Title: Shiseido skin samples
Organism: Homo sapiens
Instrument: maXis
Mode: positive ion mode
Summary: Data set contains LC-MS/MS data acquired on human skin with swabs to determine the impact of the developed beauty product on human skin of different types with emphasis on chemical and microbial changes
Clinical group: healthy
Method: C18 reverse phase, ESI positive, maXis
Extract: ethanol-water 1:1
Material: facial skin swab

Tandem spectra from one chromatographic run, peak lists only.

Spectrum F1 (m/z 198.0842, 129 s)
100.9890 65
139.0333 32
154.0625 68
154.9126 23
166.0326 70
169.0385 64
174.9858 26
176.0679 50
176.9809 29
178.9767 48
193.0372 63
194.9924 62
198.0837 999

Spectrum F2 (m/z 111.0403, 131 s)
79.0169 624
88.0231 999
97.0286 744
99.0157 480

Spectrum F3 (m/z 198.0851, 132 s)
112.9903 32
118.9875 32
145.0253 7
154.0547 100
155.1586 12
167.0608 7
169.0579 24
175.0263 34
176.0676 204
176.1027 24
178.9305 36
189.0397 33
194.0369 27
198.0836 999

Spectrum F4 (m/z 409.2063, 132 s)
167.0340 93
206.9220 130
233.9302 125
290.8893 165
294.1400 95
295.0501 100
324.1068 100
348.1683 102
352.8660 110
356.1646 132
371.0526 86
388.8915 129
390.3652 116
409.2052 999

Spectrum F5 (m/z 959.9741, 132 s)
248.9166 142
285.0929 255
385.1894 179
424.4701 218
509.1913 486
518.1446 185
612.9885 212
623.7549 146
637.2894 225
639.3239 228
798.5549 199
902.0168 162
958.0024 142
959.9659 999

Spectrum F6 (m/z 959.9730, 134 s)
392.9379 157
419.1129 103
432.9105 165
470.1254 167
484.3250 239
596.0375 138
688.3573 247
705.0433 179
706.9050 105
762.3242 150
868.7105 179
941.9790 140
957.9657 146
959.9824 999

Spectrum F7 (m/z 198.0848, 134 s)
145.0498 198
148.0247 146
154.0577 358
164.0304 177
174.9792 78
176.0706 184
180.0965 62
198.0816 999

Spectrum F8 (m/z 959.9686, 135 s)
187.0813 149
193.0449 91
286.1259 110
365.9933 143
488.4809 118
501.1609 95
613.8765 155
645.7032 109
708.0022 95
731.6842 115
745.2219 98
796.7999 100
809.7913 143
959.9752 999

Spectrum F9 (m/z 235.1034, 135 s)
137.0118 336
148.0532 396
154.0551 368
169.0585 340
169.1214 326
182.0655 646
186.0027 382
198.9256 295
209.9489 323
213.0891 632
215.9737 278
218.1098 316
219.0533 999
225.0588 389

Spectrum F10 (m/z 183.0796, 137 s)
126.0953 6
135.0526 9
137.0117 12
139.0517 72
140.0517 15
141.9581 9
145.0163 6
148.0569 13
161.0654 277
163.0286 18
163.0610 7
177.9757 9
181.0428 11
183.0782 999

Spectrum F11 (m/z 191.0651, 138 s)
116.9674 178
138.0306 236
147.0344 146
156.9709 133
161.0650 334
162.0137 232
169.0501 74
174.9756 219
176.9878 162
182.0612 181
191.0635 999

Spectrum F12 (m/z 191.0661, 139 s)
120.0769 123
134.9736 74
138.0298 29
143.9980 166
144.9568 55
160.0466 131
162.0062 99
169.0499 136
188.0077 93
191.0641 999

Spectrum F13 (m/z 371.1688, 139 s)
131.0297 59
137.0850 95
193.0628 373
219.0786 184
280.1543 104
318.8818 71
351.1572 999
352.1624 259
353.1696 135
355.1745 185
356.2381 63
363.7039 92
369.2202 76
371.1700 258

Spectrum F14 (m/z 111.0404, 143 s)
81.5208 382
88.0270 505
90.5247 602
95.9873 386
96.2253 159
98.5109 433
99.5345 999

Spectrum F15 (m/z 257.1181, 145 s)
90.0620 64
125.0547 60
133.0897 92
139.0523 92
167.0632 110
182.0756 169
193.0402 53
204.0854 164
211.1439 51
226.0972 99
227.0928 55
238.9591 62
239.1520 192
257.1157 999

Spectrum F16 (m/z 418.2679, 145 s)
89.0568 57
133.0906 102
171.1076 66
195.1281 74
207.1212 78
295.1775 80
302.9192 65
311.8634 87
380.1613 73
382.3571 59
383.3915 109
401.2355 999
402.2396 217
418.2685 121

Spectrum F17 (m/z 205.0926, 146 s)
126.0484 6
139.0505 12
141.0457 5
145.0156 14
148.0561 5
149.9108 6
161.0657 106
162.0609 6
168.9265 6
183.0787 187
184.0780 8
189.0443 32
196.0828 5
205.0914 999

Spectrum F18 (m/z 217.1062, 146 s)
111.0455 91
120.0464 99
155.0681 196
170.9996 58
176.0782 55
182.9818 107
186.0097 69
193.0603 56
195.0619 30
208.9548 17
209.0633 92
215.0210 89
217.1072 999

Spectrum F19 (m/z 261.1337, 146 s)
134.9993 79
200.9256 126
207.0536 66
217.0421 44
254.0829 104
256.7349 21
261.1329 999

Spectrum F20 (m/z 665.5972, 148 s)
161.0585 50
182.0690 36
183.0763 112
184.0826 30
190.0470 46
205.0910 999
206.0927 35
233.0681 34
251.0846 67
277.1008 65
321.1188 72
409.1646 45
429.4851 30
574.9158 33

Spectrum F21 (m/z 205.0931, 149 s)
118.9990 9
126.0481 10
145.0176 26
160.1452 6
161.0650 187
162.9993 6
176.0691 11
181.0383 7
183.0778 282
184.0750 6
187.0232 6
189.0449 21
191.0416 7
205.0903 999

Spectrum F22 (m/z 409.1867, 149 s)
246.9146 32
296.8466 28
316.8477 21
318.9375 25
332.8776 24
334.1443 23
349.1826 56
353.8767 22
360.9025 34
371.2245 29
388.8919 29
407.1259 23
407.1893 111
409.1847 999

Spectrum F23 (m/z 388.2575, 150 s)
89.0627 83
133.0856 221
177.1168 79
239.1483 38
242.1087 29
275.0567 48
296.0004 29
334.8593 37
352.8713 38
368.8730 38
371.2267 999
372.2319 223
373.2302 43
388.2522 136

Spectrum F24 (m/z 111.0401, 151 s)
79.0178 999
88.0660 135
88.7078 228
90.5268 558
98.5127 534
99.5302 706
108.5343 469

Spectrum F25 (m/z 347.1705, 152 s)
94.0271 107
114.0537 113
211.0673 82
229.1609 62
236.9302 69
272.8920 112
286.0602 18
300.0469 92
301.1192 99
306.9029 72
319.1250 101
327.1668 83
347.1681 999

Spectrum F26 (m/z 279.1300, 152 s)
145.0490 76
154.0533 67
167.0662 111
182.0733 173
211.0894 74
219.1230 77
226.0961 127
257.1187 92
258.9117 89
261.1109 88
261.9058 87
263.0759 130
277.1125 160
279.1286 999

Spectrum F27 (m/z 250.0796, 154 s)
107.0484 616
124.9964 204
163.0599 157
193.0297 195
193.0576 453
194.0468 240
194.9488 162
201.0051 185
209.0093 160
219.0154 182
229.0667 355
237.0324 311
247.0679 148
250.0787 999

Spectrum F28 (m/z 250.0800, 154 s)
93.0770 58
107.0542 69
107.0667 49
185.0394 115
191.1049 76
193.0657 234
201.0079 108
227.9666 58
232.9262 54
237.0008 48
237.0280 142
239.9331 72
247.0849 58
250.0795 999

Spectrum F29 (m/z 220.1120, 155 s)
89.0622 550
133.0876 999
133.1457 587
143.0605 738
154.0735 898
155.0761 282
175.0543 608
175.0898 854
191.0539 521
191.0836 435
214.8587 435
217.0957 702
220.1160 782

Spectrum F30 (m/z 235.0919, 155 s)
116.9611 161
138.0329 481
147.0412 529
161.0449 230
168.0582 203
177.0066 107
191.0674 269
203.0169 201
205.0193 332
207.0320 242
207.0584 207
209.0692 165
219.0543 130
235.0926 999

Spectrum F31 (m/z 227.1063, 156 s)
89.0601 10
139.0525 20
152.0671 12
161.0650 76
174.0791 17
183.0775 70
185.0582 9
189.0442 15
196.0816 23
205.0919 240
207.0547 48
209.9538 10
219.0808 13
227.1050 999

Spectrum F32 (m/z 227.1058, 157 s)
86.0964 305
105.0882 408
127.0764 481
150.9138 560
152.0580 73
167.0686 189
170.9440 365
183.0811 640
184.9703 310
205.0869 341
209.0217 390
209.9566 530
227.1074 999

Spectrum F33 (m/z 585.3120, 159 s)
120.0793 36
199.0644 38
247.1316 51
487.7478 40
508.0497 44
515.0717 56
523.2701 143
524.2795 39
558.3171 39
570.9968 49
576.8859 37
582.6316 36
583.2983 35
585.3041 999

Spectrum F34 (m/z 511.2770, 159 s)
103.0558 200
185.9593 144
315.1184 153
368.3576 149
414.0654 255
466.2385 180
469.0453 146
497.1421 216
498.4991 336
498.8695 168
498.9989 243
507.4986 235
509.2209 192
511.2799 999

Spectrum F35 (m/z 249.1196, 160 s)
89.0601 7
152.0594 14
161.0642 7
174.0699 8
183.0779 26
189.0431 23
205.0912 55
207.0571 19
208.0601 6
209.0591 6
218.0966 9
227.1042 131
233.0719 33
249.1178 999

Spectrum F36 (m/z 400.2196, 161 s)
103.0393 999
147.0646 605
150.0348 242
163.0971 317
177.1120 307
191.0913 470
219.0502 242
236.1306 307
277.0249 270
279.1519 803
307.1722 500
337.1815 508
365.1866 391
383.1971 596

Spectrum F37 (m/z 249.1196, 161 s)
152.0623 12
161.0653 22
174.0691 8
183.0787 30
189.0448 25
193.0726 6
196.0873 17
205.0919 36
207.0554 23
218.0971 11
227.1044 150
228.1042 12
233.0701 45
249.1173 999

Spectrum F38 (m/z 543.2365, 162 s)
189.0446 48
207.0529 50
233.0696 103
249.1185 72
250.0153 25
251.0802 46
256.1335 27
277.0951 64
303.1134 35
453.2052 60
497.2256 999
498.2292 252
499.2340 34
543.2336 70

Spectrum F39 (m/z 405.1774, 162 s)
133.0875 133
211.0733 121
225.0939 139
271.0957 137
287.1530 106
311.0539 103
332.2258 99
335.2216 186
337.1114 100
347.1682 156
367.1217 245
382.1172 318
385.1279 232
405.1782 999

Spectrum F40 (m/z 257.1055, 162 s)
147.0363 667
149.0192 218
155.0228 225
160.0405 220
179.0011 348
180.0379 270
182.8950 276
204.0711 478
210.0536 198
217.0799 213
231.0275 294
239.1522 330
249.0419 494
257.1037 999

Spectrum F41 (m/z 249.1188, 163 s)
121.0937 18
155.0221 20
159.0766 30
159.0909 20
172.0902 18
180.0428 32
183.0785 41
189.0522 22
205.0903 50
207.0540 20
227.1035 80
233.0677 32
234.0667 18
249.1158 999

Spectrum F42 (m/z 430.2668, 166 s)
113.0580 132
133.0873 358
177.1100 258
332.8562 170
385.1810 121
385.6924 110
395.1377 107
395.2250 999
396.2361 210
413.2314 420
414.0335 132
418.3758 138
428.2172 130
430.2649 463

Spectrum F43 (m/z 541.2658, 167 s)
219.1053 16
229.0977 12
233.0813 11
268.0843 8
276.9016 9
315.1705 9
330.9621 8
344.8239 11
454.9349 10
481.2586 11
498.5022 14
538.4014 10
539.2648 27
541.2632 999

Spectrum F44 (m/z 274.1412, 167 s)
89.0285 315
176.0663 282
183.0786 304
185.0752 498
193.0383 394
193.0678 328
206.0871 369
211.0479 317
233.0689 358
251.1158 364
263.1066 684
264.1382 479
272.1339 545
274.1382 999

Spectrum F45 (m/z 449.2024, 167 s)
180.0710 12
332.8627 10
358.8528 11
383.3211 11
390.0792 9
391.1970 110
392.2059 14
392.8589 10
410.6598 11
415.8688 11
432.8775 9
446.2410 11
446.8501 12
449.2005 999

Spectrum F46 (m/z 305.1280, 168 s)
116.9851 245
189.0442 552
191.0447 254
192.1060 320
207.0548 444
215.0678 230
233.0660 475
238.1049 254
251.0817 608
265.0867 245
277.0978 999
282.1338 968
283.1316 400
303.1479 394

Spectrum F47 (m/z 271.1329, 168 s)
112.9915 19
157.0552 20
182.0733 19
189.0396 42
227.1047 25
233.0711 22
234.0732 18
234.9500 42
240.1126 30
249.1192 183
251.0797 42
252.0888 22
253.1173 19
271.1313 999

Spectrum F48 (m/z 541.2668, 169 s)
181.0491 51
220.1040 49
320.9161 54
337.1835 47
339.1260 52
368.0670 54
419.3404 45
428.8913 45
481.2599 178
482.2741 125
507.5029 159
526.2822 72
539.2679 999
541.2651 599

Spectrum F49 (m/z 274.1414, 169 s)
138.9643 307
187.0258 213
193.0713 259
198.9325 241
227.9639 175
228.1111 437
234.9632 217
238.1213 286
254.9138 178
258.0356 185
258.1785 175
263.1109 342
272.1330 269
274.1398 999

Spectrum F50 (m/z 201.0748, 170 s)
197.6852 57
201.0734 999

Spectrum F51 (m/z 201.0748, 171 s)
140.1222 76
170.0319 28
181.9801 99
183.1048 53
190.9751 71
194.9830 75
201.0745 999

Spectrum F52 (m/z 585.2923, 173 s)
295.0288 40
417.0714 33
423.4908 32
446.8568 32
448.4750 34
468.3328 31
482.5565 34
511.5967 33
526.8890 35
535.4940 31
541.7808 30
555.1909 32
583.2916 203
585.2885 999

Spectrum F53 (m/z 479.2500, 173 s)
243.0152 68
267.1235 85
318.9423 69
359.0061 73
405.8685 73
415.0431 74
415.1965 76
420.8427 78
422.0783 115
434.8489 80
447.3949 84
447.9941 69
476.2689 69
479.2461 999

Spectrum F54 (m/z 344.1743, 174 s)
95.0849 134
96.0879 32
114.0552 45
127.0305 18
187.0666 22
208.1282 35
217.0579 21
254.1389 999
254.1909 18
255.1422 135
296.0594 18
326.1557 98
327.1579 25
344.1693 296

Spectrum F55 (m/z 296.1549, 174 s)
89.0577 234
99.1235 300
131.0745 320
149.1358 251
151.0430 283
166.0855 271
171.0455 257
202.1100 231
203.0440 222
209.1175 315
219.0997 248
252.8168 263
272.9292 219
296.1536 999

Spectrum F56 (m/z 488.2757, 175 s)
104.0441 246
235.1177 386
256.1676 246
337.1152 233
367.2025 266
374.3538 223
385.3449 252
395.2409 378
425.2359 388
426.2226 241
429.2834 227
466.5612 241
471.2495 215
488.2696 999

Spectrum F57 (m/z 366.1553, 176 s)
83.0845 92
95.0841 67
181.0726 98
219.0836 77
236.1197 92
242.8475 99
266.8376 79
296.1864 71
296.8832 70
306.1061 101
333.0642 100
337.2053 68
344.1292 85
366.1524 999

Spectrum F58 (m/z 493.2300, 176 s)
199.0705 260
224.1121 237
237.0862 267
245.0673 244
258.0769 209
262.0922 311
332.8537 228
351.0195 262
367.1678 239
369.1416 228
386.1918 272
406.8164 281
453.9892 235
493.2249 999

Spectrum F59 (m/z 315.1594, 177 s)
89.0610 48
133.0854 65
161.0668 44
177.1109 33
189.0426 40
196.0866 41
233.0692 78
251.0840 38
271.1308 30
277.0988 40
277.1235 30
293.1435 135
307.1738 29
315.1573 999

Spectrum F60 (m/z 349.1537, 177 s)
174.0743 60
189.0439 210
207.0523 103
233.0714 186
251.0847 117
267.1380 62
295.1253 56
313.1467 100
321.1275 64
322.1304 57
326.1484 999
327.1483 69
327.1764 88
331.1732 60
